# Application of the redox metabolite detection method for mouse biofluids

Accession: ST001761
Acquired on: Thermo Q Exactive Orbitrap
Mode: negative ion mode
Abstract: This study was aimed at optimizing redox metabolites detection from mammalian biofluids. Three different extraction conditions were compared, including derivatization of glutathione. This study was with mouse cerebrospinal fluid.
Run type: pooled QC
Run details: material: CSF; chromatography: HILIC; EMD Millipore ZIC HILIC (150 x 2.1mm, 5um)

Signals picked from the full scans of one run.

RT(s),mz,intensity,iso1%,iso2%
436,129.092,1.9e5,-,-
436,152.981,1.0e5,-,-
436,93.019,3.3e4,-,-
437,134.047,2.9e4,-,-
437,172.025,2.7e4,-,-
439,107.024,6.5e4,-,-
440,100.986,2.1e5,-,-
440,208.993,1.4e5,-,-
440,458.902,1.1e5,-,-
440,286.919,9.5e4,-,-
440,223.029,8.8e4,-,-
440,298.943,7.1e4,-,-
440,288.917,4.2e4,-,-
440,240.015,3.9e4,-,-
440,323.043,3.8e4,-,-
440,298.048,3.2e4,-,-
440,249.042,3.1e4,-,-
440,105.936,3.0e4,-,-
440,277.145,3.0e4,-,-
442,391.033,8.2e4,-,-
442,350.976,3.9e5,-,-
442,218.035,3.6e5,-,-
442,364.991,3.4e5,-,-
442,321.985,3.3e5,-,-
442,305.032,3.1e5,-,-
442,145.014,3.0e5,-,-
442,110.991,3.0e5,-,-
442,122.991,2.5e5,-,-
442,178.992,2.1e5,-,-
442,275.979,2.0e5,-,-
442,330.047,2.0e5,-,-
442,276.988,2.0e5,-,-
442,303.975,2.0e5,-,-
442,273.976,1.9e5,-,-
442,277.996,1.8e5,-,-
442,362.994,1.8e5,-,-
442,416.947,1.8e5,22,-
442,531.943,1.6e5,-,-
442,261.980,1.6e5,-,-
442,275.013,1.5e5,-,-
442,586.993,1.5e5,-,-
442,335.017,1.1e5,22,-
442,398.957,1.1e5,-,-
442,148.994,1.1e5,-,-
442,200.018,1.0e5,-,-
442,184.961,9.2e4,-,-
442,228.013,9.0e4,-,-
442,279.036,7.8e4,-,-
442,124.991,7.7e4,-,-
442,182.010,7.2e4,-,-
442,304.036,7.0e4,-,-
442,127.004,6.6e4,-,-
442,295.885,6.6e4,-,-
442,107.991,6.0e4,-,-
442,199.991,5.1e4,-,-
442,235.121,4.7e4,-,-
442,343.968,4.6e4,-,-
442,258.921,4.5e4,-,-
442,116.960,4.4e4,-,-
442,302.052,4.3e4,-,-
442,406.044,4.2e4,-,-
442,151.996,4.0e4,-,-
442,409.044,3.8e4,-,-
442,163.113,3.5e4,-,-
442,292.964,3.2e4,-,-
442,420.041,3.2e4,-,-
442,262.989,3.2e4,-,-
442,122.033,3.1e4,-,-
442,332.063,3.0e4,-,-
442,322.998,3.0e4,-,-
442,117.056,2.7e4,-,-
442,381.970,2.7e4,-,-
442,124.994,2.7e4,-,-
442,408.059,2.7e4,-,-
443,661.122,3.0e4,-,-
443,145.051,5.3e4,-,-
443,253.002,5.0e4,-,-
445,297.047,3.3e5,-,-
445,120.070,1.6e5,-,-
445,128.997,5.8e4,-,-
445,103.999,4.4e4,-,-
445,154.947,4.3e4,-,-
445,137.036,4.2e4,-,-
445,93.001,3.9e4,-,-
445,100.040,3.8e4,-,-
445,304.048,3.7e4,-,-
445,319.047,2.7e4,-,-
446,275.002,1.2e5,15,-
446,151.996,7.0e4,-,-
446,92.022,6.9e4,-,-
446,460.900,5.9e4,-,-
446,320.043,5.8e4,-,-
446,297.883,4.8e4,-,-
446,215.068,4.0e4,-,-
446,286.970,3.9e4,-,-
446,350.073,3.6e4,-,-
446,304.981,3.6e4,-,-
446,239.140,3.6e4,-,-
446,93.019,3.2e4,-,-
446,116.080,3.2e4,-,-
446,224.083,3.2e4,-,-
446,265.074,2.9e4,-,-
448,260.993,4.1e5,-,-
448,155.000,2.9e5,-,-
448,321.985,2.9e5,-,-
448,350.976,2.8e5,-,-
448,364.991,2.6e5,-,-
448,110.991,2.5e5,-,-
448,416.947,2.1e5,-,-
448,276.987,1.9e5,-,-
448,586.993,1.3e5,-,-
448,273.976,1.3e5,-,-
448,362.994,1.3e5,-,-
448,335.017,1.2e5,-,-
448,275.013,1.2e5,-,-
448,275.979,1.2e5,-,-
448,391.033,1.2e5,-,-
448,398.957,1.2e5,-,-
448,172.958,1.2e5,-,-
448,151.061,1.1e5,-,-
448,531.943,1.0e5,-,-
448,193.008,1.0e5,-,-
448,143.071,1.0e5,-,-
448,181.992,8.6e4,-,-
448,261.980,8.2e4,-,-
448,321.047,5.8e4,-,-
448,409.044,5.3e4,-,-
448,86.000,5.3e4,-,-
448,277.943,5.1e4,-,-
448,226.018,4.4e4,-,-
448,174.041,4.4e4,-,-
448,277.057,4.4e4,-,-
448,134.047,4.4e4,-,-
448,108.004,4.1e4,-,-
448,166.040,3.9e4,-,-
448,161.046,3.8e4,-,-
448,331.050,3.7e4,-,-
448,94.993,3.7e4,-,-
448,124.040,3.5e4,-,-
448,189.091,3.4e4,-,-
448,183.103,3.4e4,-,-
448,100.988,3.2e4,-,-
448,121.041,3.1e4,-,-
448,212.018,3.1e4,-,-
448,381.970,3.1e4,-,-
448,422.996,3.0e4,-,-
448,306.036,3.0e4,-,-
448,116.983,2.9e4,-,-
448,332.062,2.9e4,-,-
448,352.089,2.9e4,-,-
448,313.004,2.9e4,-,-
448,464.993,2.9e4,-,-
448,390.982,2.9e4,-,-
448,149.995,2.8e4,-,-
448,327.180,2.8e4,-,-
448,297.244,2.7e4,-,-
451,151.996,1.2e5,-,-
451,212.076,4.6e4,-,-
451,122.025,3.6e4,-,-
451,303.036,3.6e4,-,-
451,171.030,3.4e4,-,-
451,234.158,2.8e4,-,-
452,190.094,4.0e5,-,-
452,180.067,1.6e5,-,-
452,162.041,8.2e4,-,-
452,140.978,4.8e4,-,-
452,172.025,4.3e4,-,-
452,364.053,3.9e4,-,-
452,100.040,3.5e4,-,-
452,193.024,3.4e4,-,-
452,93.019,3.1e4,-,-
454,88.004,2.8e5,-,-
454,261.062,1.3e5,-,-
454,78.919,1.1e5,-,-
454,233.030,5.5e4,-,-
454,198.954,5.2e4,-,-
454,341.975,4.9e4,-,-
454,382.063,4.6e4,-,-
454,305.001,3.7e4,-,-
454,298.943,3.5e4,-,-
455,372.971,3.9e4,-,-
455,294.009,2.8e4,-,-
455,350.976,4.2e5,-,-
455,321.985,3.8e5,-,-
455,110.991,2.9e5,-,-
455,178.992,2.6e5,-,-
455,276.987,2.5e5,-,-
455,416.947,2.4e5,17,-
455,275.979,2.2e5,-,-
455,364.991,2.2e5,-,-
455,80.917,1.9e5,-,-
455,275.013,1.8e5,-,-
455,273.976,1.6e5,-,-
455,148.994,1.5e5,-,-
455,586.993,1.5e5,-,-
455,303.974,1.5e5,-,-
455,362.993,1.5e5,-,-
455,531.943,1.4e5,-,-
455,335.017,1.3e5,-,-
455,106.996,1.3e5,-,-
